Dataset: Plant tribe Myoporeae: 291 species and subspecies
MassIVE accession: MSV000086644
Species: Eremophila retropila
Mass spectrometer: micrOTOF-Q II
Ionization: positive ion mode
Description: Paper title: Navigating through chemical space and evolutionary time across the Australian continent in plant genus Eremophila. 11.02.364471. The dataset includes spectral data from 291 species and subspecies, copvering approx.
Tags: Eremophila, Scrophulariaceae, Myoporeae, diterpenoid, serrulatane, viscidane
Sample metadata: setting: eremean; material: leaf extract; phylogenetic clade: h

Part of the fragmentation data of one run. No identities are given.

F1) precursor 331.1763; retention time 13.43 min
69.0663:18 81.0688:22 95.0855:21 109.1012:100 161.0959:61 162.0998:24 177.0861:19 187.0766:22 189.0895:18 205.0836:29 215.1056:17 229.0839:34 243.1017:23 313.1792:85

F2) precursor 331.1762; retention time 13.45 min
81.0677:17 109.1021:100 161.0967:44 187.0740:19 205.0894:35 217.0851:24 225.0963:17 229.0866:51 231.1023:29 243.1005:31 257.1211:17 261.1118:36 313.1837:91 314.1815:31

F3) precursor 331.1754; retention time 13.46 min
83.0858:21 109.1010:100 161.0932:21 187.0794:20 197.0950:18 205.0857:25 217.0861:17 225.0919:16 229.0873:48 231.1064:16 243.1012:22 261.1112:22 313.1798:78 314.1848:32

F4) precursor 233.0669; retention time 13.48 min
115.0539:38 116.0566:7 117.0707:6 143.0477:70 144.0585:7 145.0617:21 146.0609:6 155.0540:12 161.1348:6 172.0526:6 173.0612:100 185.0592:72 186.0629:15 187.0695:6

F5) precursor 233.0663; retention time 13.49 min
115.0548:47 117.0693:12 135.0435:8 136.0495:6 143.0505:100 144.0533:11 145.0637:12 146.0677:6 155.0609:7 155.0873:8 173.0605:85 174.0682:11 185.0606:62 186.0638:14

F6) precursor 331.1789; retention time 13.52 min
67.0536:16 69.0698:16 109.1014:100 187.0779:16 205.0887:35 211.1142:20 217.0849:17 228.0755:17 229.0843:34 243.1012:30 248.1030:15 261.1154:18 313.1821:59 314.1870:17

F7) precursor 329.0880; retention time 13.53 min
69.0685:19 95.0856:17 109.1015:100 161.0918:19 217.0850:23 228.0822:27 229.0863:30 239.1054:21 257.1169:24 261.1129:27 268.0748:23 296.0676:37 313.1793:56 314.0752:34

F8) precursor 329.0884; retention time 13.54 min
83.0832:20 109.1004:94 159.0793:16 161.0966:22 205.0853:39 211.1114:25 225.0908:22 229.0869:31 243.1000:22 261.1105:46 268.0696:39 296.0687:85 313.1800:100 314.0784:49

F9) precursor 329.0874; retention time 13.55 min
67.0527:19 95.0858:31 109.1016:100 161.0952:34 187.0744:22 205.0858:59 229.0847:39 239.0999:19 243.1037:38 268.0714:53 296.0678:71 297.0661:21 313.1817:93 314.0768:55

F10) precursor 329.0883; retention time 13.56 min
83.0869:32 95.0861:25 109.1005:100 161.0917:30 205.0827:27 229.0843:46 243.1012:35 248.1089:25 261.1081:32 268.0691:45 296.0668:67 313.1865:48 314.0797:58 315.0866:21

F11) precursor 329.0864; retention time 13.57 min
95.0830:30 109.1009:100 161.0986:25 175.1107:18 205.0824:20 228.0783:24 229.0870:45 243.0993:20 261.1141:27 268.0755:43 296.0695:64 313.1785:66 314.0771:43 315.0743:18

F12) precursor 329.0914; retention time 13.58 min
83.0874:23 109.1008:100 159.0786:17 161.0934:33 205.0861:44 229.0859:35 231.0973:15 243.1047:32 248.1032:16 261.1141:17 268.0800:22 296.0684:44 313.1806:54 314.0765:39

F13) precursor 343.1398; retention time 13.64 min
69.0736:8 95.0849:23 217.0803:11 231.0619:30 241.0839:9 241.1151:10 243.0706:15 244.0759:39 245.0818:100 246.0833:16 257.0832:27 279.1422:17 307.1380:17 325.1465:18

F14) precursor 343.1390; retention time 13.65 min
69.0698:15 83.0096:14 95.0868:28 213.0910:15 231.0703:20 243.0642:35 244.0752:45 245.0777:100 246.0884:19 255.1005:15 257.0850:35 279.1393:19 325.1424:30 326.1451:13

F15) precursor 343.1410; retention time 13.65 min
95.0861:19 227.0669:21 231.0630:37 241.0827:19 243.0638:26 244.0710:40 245.0811:100 246.0840:11 256.1157:10 257.0854:28 265.1151:10 279.1377:23 307.1355:17 325.1468:27

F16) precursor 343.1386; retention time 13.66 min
83.0103:16 95.0851:21 231.0665:32 241.0886:13 243.0627:30 244.0701:33 245.0805:100 246.0789:18 257.0807:39 265.1203:14 269.0840:11 279.1399:17 307.1343:12 325.1428:21

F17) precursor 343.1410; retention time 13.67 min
83.0130:16 95.0850:28 229.0835:18 231.0628:43 241.0854:17 243.0632:24 244.0738:44 245.0801:100 246.0830:18 257.0808:30 261.1295:11 279.1374:20 307.1236:16 325.1476:30

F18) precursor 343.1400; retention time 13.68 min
83.0120:11 95.0861:39 213.0889:12 231.0659:28 241.0860:12 243.0662:31 244.0717:30 245.0792:100 246.0827:17 257.0809:27 279.1378:16 307.1259:26 325.1424:21 326.1448:15

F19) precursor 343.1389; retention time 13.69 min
83.0173:9 95.0870:30 227.0735:10 231.0628:39 243.0676:26 244.0742:42 245.0812:100 246.0869:11 251.1416:10 257.0797:47 279.1518:16 283.0828:10 307.1331:14 325.1439:35

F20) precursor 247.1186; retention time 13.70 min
79.0491:9 81.0335:22 91.0538:19 97.0256:14 105.0688:15 106.0723:11 107.0490:8 107.0838:15 117.0742:15 119.0891:19 133.0659:8 133.0996:10 135.0806:100 147.0815:11

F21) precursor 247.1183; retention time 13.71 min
79.0526:11 81.0346:24 91.0541:18 107.0866:14 115.0593:7 117.0662:28 119.0842:12 121.0629:14 131.0869:10 133.0629:9 135.0804:100 136.0834:10 147.0806:10 148.0866:12

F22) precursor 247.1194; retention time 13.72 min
79.0515:18 81.0336:17 91.0551:14 93.0703:7 105.0712:8 107.0915:12 117.0704:17 121.0657:5 131.0804:8 133.0621:6 133.0981:11 135.0796:100 147.0778:9 148.0889:7

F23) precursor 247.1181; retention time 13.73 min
81.0324:27 81.0685:11 91.0557:11 93.0691:11 95.0478:8 97.0294:9 105.0701:18 107.0835:8 117.0687:9 119.0847:19 120.0939:7 133.0626:13 135.0801:100 147.0772:9

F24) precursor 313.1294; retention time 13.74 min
69.0687:35 83.0119:26 95.0866:19 159.0440:22 173.0623:29 213.0567:24 217.0499:100 218.0522:29 227.0653:15 231.0641:24 239.0681:30 243.0669:21 253.1257:25 257.0844:29

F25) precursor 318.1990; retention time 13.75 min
69.0690:18 81.0699:26 109.1006:70 147.0800:37 159.0802:100 161.0969:22 173.0980:38 185.0974:22 189.0893:17 211.1086:19 213.1270:25 225.1299:42 227.1387:17 281.1859:19

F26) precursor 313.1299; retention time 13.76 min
69.0694:52 83.0129:50 159.0444:43 173.0626:37 175.0744:26 213.0589:22 217.0526:100 218.0529:19 227.0697:23 231.0659:42 239.0774:24 243.0650:52 253.1263:18 257.0803:51

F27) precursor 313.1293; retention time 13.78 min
69.0689:39 95.0850:32 159.0449:14 173.0591:38 213.0525:20 217.0500:100 218.0509:14 227.0709:23 231.0676:38 239.0653:28 243.0661:34 253.1262:15 257.0794:40 295.1316:12

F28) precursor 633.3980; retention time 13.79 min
109.1016:23 123.1152:7 159.0811:10 161.0953:7 225.1274:20 243.1353:11 281.1891:100 282.1889:18 283.2090:6 299.1979:60 300.2079:15 317.2133:55 318.2083:11 319.2209:7

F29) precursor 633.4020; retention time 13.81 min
109.0995:33 110.1024:6 159.0833:13 177.0951:7 185.0930:8 225.1241:27 241.1575:10 243.1405:14 281.1889:100 282.1917:18 299.2004:70 300.2067:14 317.2088:85 318.2132:13

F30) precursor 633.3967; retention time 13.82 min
109.1009:35 159.0771:13 171.0811:8 225.1283:20 226.1345:12 241.1557:17 243.1365:17 281.1885:100 282.1923:20 299.2058:60 300.2076:12 317.2108:59 318.2128:19 318.2513:11

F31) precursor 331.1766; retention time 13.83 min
67.0554:12 81.0708:8 95.0845:7 107.0886:6 109.1014:100 110.1045:10 159.0788:9 187.0777:6 205.0851:19 217.0801:7 223.0957:5 229.0850:9 243.1026:7 313.1808:12

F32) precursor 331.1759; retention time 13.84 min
67.0546:15 81.0693:6 107.0860:5 109.1009:100 110.1036:7 159.0798:4 187.0739:7 205.0848:13 206.0872:4 217.0847:4 231.0987:6 243.0997:6 287.1644:4 313.1810:9

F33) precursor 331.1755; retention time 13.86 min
67.0541:14 81.0704:5 107.0849:5 109.1012:100 110.1050:9 121.1006:4 159.0812:5 205.0861:14 229.0844:6 231.1071:5 243.1004:4 313.1805:6

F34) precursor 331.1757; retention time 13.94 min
67.0540:13 81.0706:5 107.0858:4 109.1013:100 110.1036:9 187.0760:4 205.0867:13 231.0999:6 313.1799:5

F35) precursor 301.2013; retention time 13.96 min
69.0683:36 81.0667:18 147.0789:18 159.0809:100 160.0871:19 171.0801:52 173.0970:39 185.0955:46 199.1094:22 199.1438:21 201.1276:28 213.1277:22 227.1447:37 283.2055:23

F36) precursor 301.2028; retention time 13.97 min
69.0698:23 109.1000:22 123.1161:26 147.0777:26 159.0810:100 161.0956:27 171.0816:42 173.0951:38 185.0979:56 199.1127:22 201.1268:27 213.1311:30 227.1446:38 283.2049:31

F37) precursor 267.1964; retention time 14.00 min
143.0853:7 155.0865:21 157.0968:13 169.1021:100 170.1053:13 171.1150:7 173.1282:9 182.1084:8 183.1183:22 196.1243:12 197.1338:35 199.1465:10 211.1468:71 212.1452:15

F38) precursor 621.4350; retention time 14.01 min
123.1157:14 159.0860:16 173.0985:22 185.0936:16 201.1306:8 211.1469:10 227.1442:11 267.2117:41 283.2056:100 284.2095:22 301.2172:54 302.2178:16 320.2650:15 321.2664:10

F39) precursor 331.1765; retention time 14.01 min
67.0540:14 81.0702:5 83.0845:4 109.1013:100 110.1041:9 159.0815:6 187.0759:8 205.0859:15 217.0858:5 229.0852:10 231.1027:5 243.1019:7 313.1806:14

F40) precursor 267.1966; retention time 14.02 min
155.0869:28 156.0926:11 157.1004:17 159.1157:10 169.1023:100 170.1066:25 173.1308:9 183.1164:38 196.1247:14 197.1331:41 199.1477:11 211.1481:73 212.1554:20 225.1641:12

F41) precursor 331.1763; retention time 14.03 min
67.0542:13 81.0694:5 109.1014:100 110.1050:8 159.0797:6 187.0755:7 205.0852:15 217.0858:5 229.0868:10 231.1013:4 243.1023:6 313.1798:14

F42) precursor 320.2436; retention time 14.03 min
145.1019:19 155.0872:8 157.1022:14 159.0792:10 159.1154:43 169.1011:36 171.1111:11 173.0986:13 183.1164:27 199.1465:9 211.1487:100 212.1552:14 225.1627:13 267.2115:23

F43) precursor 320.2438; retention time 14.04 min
69.0695:14 109.1015:22 145.1027:17 155.0872:14 157.0993:25 159.1166:64 169.1004:54 173.0970:27 183.1169:34 197.1333:23 211.1491:100 212.1472:15 225.1643:15 267.2070:42

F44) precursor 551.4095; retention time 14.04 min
123.1182:35 155.0877:30 157.0991:30 159.1181:72 171.1169:19 211.1467:34 213.1672:21 223.1482:21 265.1949:37 267.2096:51 283.2048:44 385.2877:22 533.4155:100 534.4219:59

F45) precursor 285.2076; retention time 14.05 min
69.0702:40 109.0979:18 143.0853:22 145.1019:80 155.0843:28 156.0901:19 157.1009:46 159.1145:30 169.1005:96 171.1167:23 173.0971:100 183.1164:84 197.1305:49 211.1483:93

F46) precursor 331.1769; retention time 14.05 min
67.0540:14 81.0693:5 83.0857:4 109.1014:100 110.1046:9 159.0815:7 187.0758:8 205.0856:17 217.0843:5 229.0867:10 231.1015:5 243.1007:7 313.1806:13

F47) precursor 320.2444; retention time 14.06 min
69.0690:11 145.1009:15 155.0851:10 157.1001:21 159.1177:52 169.1000:65 173.0965:15 175.1109:11 183.1169:18 197.1316:16 211.1485:100 212.1526:23 225.1657:9 267.2147:18

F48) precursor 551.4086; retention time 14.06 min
69.0702:25 123.1160:31 145.1018:33 155.0876:33 157.1028:40 159.1170:100 209.1295:37 213.1654:49 229.1942:23 265.1935:28 267.2102:56 283.2056:47 533.4119:93 534.4160:53

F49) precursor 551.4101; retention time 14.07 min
123.1158:23 145.1042:32 155.0841:27 157.1008:25 159.1163:74 171.1195:19 211.1471:32 213.1660:38 229.1927:19 265.1938:34 267.2135:51 283.2044:35 533.4129:100 534.4163:37

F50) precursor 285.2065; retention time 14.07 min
69.0707:26 143.0848:23 145.1015:68 155.0822:32 157.1031:32 159.1180:14 169.1004:53 170.1057:17 171.1159:16 173.0954:100 183.1175:72 197.1330:48 211.1464:64 225.1652:18

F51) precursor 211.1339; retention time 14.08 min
154.0736:18 155.0876:9 156.0925:16 157.0990:9 167.0829:10 168.0967:6 169.1011:100 170.1065:22 171.0768:7 181.1000:21 182.1113:18 183.1142:17 184.1136:6 196.1169:18

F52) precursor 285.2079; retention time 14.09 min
69.0696:33 131.0847:24 143.0843:27 145.1011:50 155.0853:28 157.1019:42 159.1162:24 169.1021:66 171.1164:16 173.0945:100 182.1116:16 183.1169:67 197.1317:59 211.1488:62

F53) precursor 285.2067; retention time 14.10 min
69.0687:33 131.0855:20 143.0841:20 145.1003:70 155.0883:43 157.0997:49 159.1150:36 169.1048:77 170.1026:22 171.1168:33 173.0949:100 183.1194:65 197.1311:47 211.1524:42

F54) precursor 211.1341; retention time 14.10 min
143.0822:5 155.0860:7 156.0944:11 157.0992:8 165.0693:7 167.0828:15 168.0980:6 169.1022:100 170.1098:11 171.0911:5 181.1061:12 182.1105:13 183.1128:12 196.1260:14

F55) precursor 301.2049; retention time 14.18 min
81.0689:7 109.0979:8 131.0871:7 159.0796:26 171.0861:25 173.0932:15 177.0894:33 185.0970:25 199.1098:17 201.1293:18 213.1254:100 214.1316:14 217.1226:7 227.1390:21

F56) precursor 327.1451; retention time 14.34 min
83.0120:31 227.0736:24 231.0633:100 232.0701:18 241.0846:19 242.0874:12 245.0842:38 257.0807:18 260.1033:13 266.1237:13 267.1377:12 271.0945:39 281.1511:14 309.1535:18

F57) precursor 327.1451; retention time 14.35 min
69.0704:27 83.0131:47 95.0860:14 227.0699:35 231.0659:100 232.0681:23 241.0889:23 243.0658:13 245.0831:42 253.0848:26 257.0810:35 258.0829:13 271.0945:28 309.1458:18

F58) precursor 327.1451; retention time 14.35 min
69.0698:22 83.0125:31 95.0867:11 227.0736:21 231.0654:100 232.0666:21 241.0868:20 245.0811:34 253.0844:19 257.0787:26 259.0956:10 267.1405:16 271.0955:27 309.1489:20

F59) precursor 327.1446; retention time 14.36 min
69.0699:29 83.0125:37 95.0847:11 225.0908:11 227.0713:28 231.0660:100 232.0693:17 241.0900:14 244.0712:16 245.0800:34 257.0811:16 267.1360:18 271.0977:28 309.1492:18

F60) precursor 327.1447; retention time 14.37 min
69.0695:21 83.0131:39 95.0852:11 227.0709:25 231.0642:100 232.0695:14 241.0849:21 245.0811:29 253.0839:11 257.0791:20 267.1382:10 271.0971:23 281.1556:11 309.1489:23

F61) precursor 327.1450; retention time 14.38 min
69.0700:23 83.0130:34 225.0888:11 227.0712:27 231.0656:100 232.0712:16 241.0858:20 245.0816:31 253.0849:20 257.0813:24 259.0980:14 267.1371:14 271.0958:27 309.1478:17

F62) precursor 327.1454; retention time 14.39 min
69.0695:27 83.0124:39 95.0856:10 227.0723:21 231.0663:100 232.0704:13 241.0869:20 245.0799:26 253.0851:20 257.0797:20 267.1346:12 271.0955:30 281.1511:11 309.1500:16

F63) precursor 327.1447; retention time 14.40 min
69.0691:18 83.0126:31 227.0703:25 231.0660:100 232.0697:12 241.0864:18 243.0634:11 245.0815:27 253.0857:11 257.0792:20 267.1418:13 271.0987:21 281.1526:10 309.1476:16

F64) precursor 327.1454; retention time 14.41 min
69.0688:21 83.0127:36 95.0859:12 227.0703:27 231.0660:100 232.0693:19 241.0877:17 245.0815:30 253.0866:21 257.0811:25 259.0957:12 267.1357:18 271.0984:25 309.1492:21

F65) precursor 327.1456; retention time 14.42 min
69.0694:22 83.0120:41 225.0896:11 227.0698:29 231.0655:100 232.0689:19 241.0873:23 245.0799:37 253.0867:19 257.0798:25 267.1361:18 271.1015:26 281.1557:14 309.1474:17

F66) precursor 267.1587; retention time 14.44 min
93.0671:7 169.1036:9 171.0709:7 181.0955:6 183.1240:8 185.0919:7 193.1078:13 194.1041:8 196.0878:8 197.0942:6 210.1060:10 211.1111:100 212.1140:13 225.1268:8

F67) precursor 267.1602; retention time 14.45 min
166.0227:4 169.1012:8 171.0855:7 181.1044:6 183.1210:6 184.1107:5 193.1013:11 196.0893:9 197.0954:6 211.1125:100 212.1133:26 224.1191:11 225.1255:25 238.1843:4

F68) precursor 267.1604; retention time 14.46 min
95.0853:5 167.0797:10 181.0725:5 183.1223:6 193.1013:11 194.1066:5 196.0848:16 197.1005:7 210.1078:6 211.1114:100 212.1123:16 224.1232:7 225.1269:17 225.1787:5

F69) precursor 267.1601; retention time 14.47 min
157.1037:8 167.0861:8 169.1062:13 183.0799:14 183.1157:12 193.1037:21 196.0885:15 197.1187:11 209.1016:9 211.1139:100 212.1112:12 212.1402:12 224.1181:14 225.1251:24

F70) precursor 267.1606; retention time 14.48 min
69.0439:6 155.0825:6 169.0954:9 181.0629:7 183.1148:5 193.1047:9 196.0925:11 197.0974:7 197.1375:11 210.0997:6 211.1132:100 212.1154:21 224.1189:13 225.1261:14

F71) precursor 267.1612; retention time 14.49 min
77.0388:5 169.1004:5 183.1149:7 185.1144:7 193.1123:9 196.0882:16 197.0997:8 209.1139:5 210.1026:11 211.1107:100 212.1165:14 223.1092:9 224.1235:5 225.1218:25

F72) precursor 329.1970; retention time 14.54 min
83.0126:9 83.0858:7 93.0695:7 95.0843:8 109.1006:24 121.0614:9 147.0862:11 161.0956:100 162.0995:11 171.0818:7 173.0957:7 175.1086:15 199.1075:8 231.0644:11

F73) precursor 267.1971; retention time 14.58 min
143.0802:7 155.0840:18 157.1024:9 169.1032:37 170.1152:11 181.0987:11 183.1176:15 195.1173:7 196.1260:8 197.1293:22 199.1482:13 211.1482:100 212.1487:9 225.1651:34

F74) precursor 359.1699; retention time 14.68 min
67.0558:8 93.0706:100 94.0748:12 97.0654:7 121.0626:13 153.0985:9 159.0785:13 205.0825:9 207.1019:38 217.1190:9 231.1036:13 245.1171:6 271.1353:8 299.1610:7

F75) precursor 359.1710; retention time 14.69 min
93.0700:100 94.0764:9 95.0484:9 121.0641:9 189.0898:19 205.0854:15 207.1021:37 217.0915:8 227.1374:10 231.1010:24 245.1161:13 271.1346:12 299.1696:11 359.1749:15

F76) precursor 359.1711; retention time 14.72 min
77.0366:11 93.0711:100 94.0764:15 95.0471:11 189.0978:9 205.0827:10 207.1039:20 217.0878:12 218.0939:9 231.1055:14 243.1000:11 245.1201:18 271.1238:12 299.1714:9

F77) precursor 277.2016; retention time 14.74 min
67.0544:11 69.0679:14 79.0535:47 81.0702:21 91.0548:22 93.0697:100 95.0853:32 105.0489:9 105.0706:16 107.0871:38 109.0975:10 119.0859:9 121.1024:22 135.1150:29

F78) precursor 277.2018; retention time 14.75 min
67.0531:29 69.0708:21 77.0378:13 79.0547:57 81.0720:29 91.0542:35 93.0697:100 95.0857:15 105.0670:9 107.0876:28 109.1011:15 121.1015:43 135.1184:34 136.1217:9

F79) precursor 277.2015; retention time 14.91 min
67.0524:19 69.0696:15 79.0553:52 81.0702:35 91.0546:25 93.0710:100 95.0872:21 105.0693:13 107.0865:46 109.1002:10 119.0839:10 121.1022:18 135.1151:25 149.1299:9

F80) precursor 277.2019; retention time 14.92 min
67.0539:10 77.0377:17 79.0535:71 81.0703:35 91.0551:29 93.0703:100 95.0863:9 105.0710:18 107.0873:34 109.1014:16 119.0880:11 121.0999:45 135.1179:31 149.1286:10

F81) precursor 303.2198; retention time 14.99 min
69.0711:9 121.0634:8 147.0802:15 159.0854:10 160.0896:6 161.0974:20 173.0980:17 175.1100:100 176.1150:17 187.1133:8 201.1281:34 215.1419:11 229.1588:7 285.2204:12

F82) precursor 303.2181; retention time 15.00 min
69.0700:8 121.0633:9 147.0826:7 159.0812:17 161.0961:20 173.0972:25 175.1121:100 176.1155:12 187.1115:10 201.1269:30 202.1302:5 215.1420:14 229.1586:12 285.2181:15

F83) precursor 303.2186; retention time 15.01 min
69.0692:8 109.1022:5 147.0809:10 159.0810:16 160.0859:6 161.0951:21 173.0946:22 175.1115:100 176.1149:10 187.1105:11 201.1273:32 215.1437:12 229.1584:12 285.2216:8

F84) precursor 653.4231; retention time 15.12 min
109.0998:22 161.0940:42 173.0956:38 175.1118:32 213.1261:33 281.1872:33 283.2033:62 299.1996:89 300.2077:33 301.2153:100 302.2206:24 317.2076:21 319.2324:42 339.1963:27

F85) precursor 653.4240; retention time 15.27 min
109.1021:16 161.0944:34 173.0975:33 175.1122:32 213.1281:24 281.1897:20 283.2063:69 284.2076:16 299.1990:100 300.2021:21 301.2184:91 302.2116:26 317.2138:21 319.2323:42

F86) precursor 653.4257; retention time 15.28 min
109.0992:15 127.1116:16 161.0958:34 173.0967:26 175.1150:25 213.1269:33 281.1855:22 283.2039:64 299.1990:100 300.2076:25 301.2159:93 302.2198:21 319.2285:52 320.2294:15

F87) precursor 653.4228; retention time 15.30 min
109.1018:15 123.1145:14 159.0818:14 161.0952:56 173.0929:48 175.1126:26 213.1269:30 283.2095:61 284.2041:14 299.1982:100 300.2038:23 301.2161:95 302.2202:20 319.2318:56

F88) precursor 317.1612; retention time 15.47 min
69.0673:11 81.0694:100 91.0595:10 95.0861:14 109.1016:16 121.0629:22 135.0810:41 137.1310:78 161.0973:12 163.0418:17 173.0971:11 175.1115:10 189.1257:11 201.1221:10

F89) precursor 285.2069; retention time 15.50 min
69.0696:17 135.0822:9 159.0805:11 161.0956:100 162.0997:13 172.0853:10 173.0956:40 175.1085:27 187.1103:14 189.1282:8 201.1293:23 202.1315:8 215.1450:8 229.1564:10

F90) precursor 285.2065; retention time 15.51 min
69.0694:15 121.0636:6 147.0796:7 159.0810:15 161.0960:100 162.0961:13 173.0956:31 174.0985:5 175.1109:25 187.1110:12 189.1236:7 201.1281:17 215.1417:7 229.1601:10

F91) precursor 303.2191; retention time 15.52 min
69.0700:7 135.0798:5 159.0822:13 161.0959:100 162.0994:11 173.0985:22 175.1115:8 187.1141:11 201.1281:8 229.1597:5
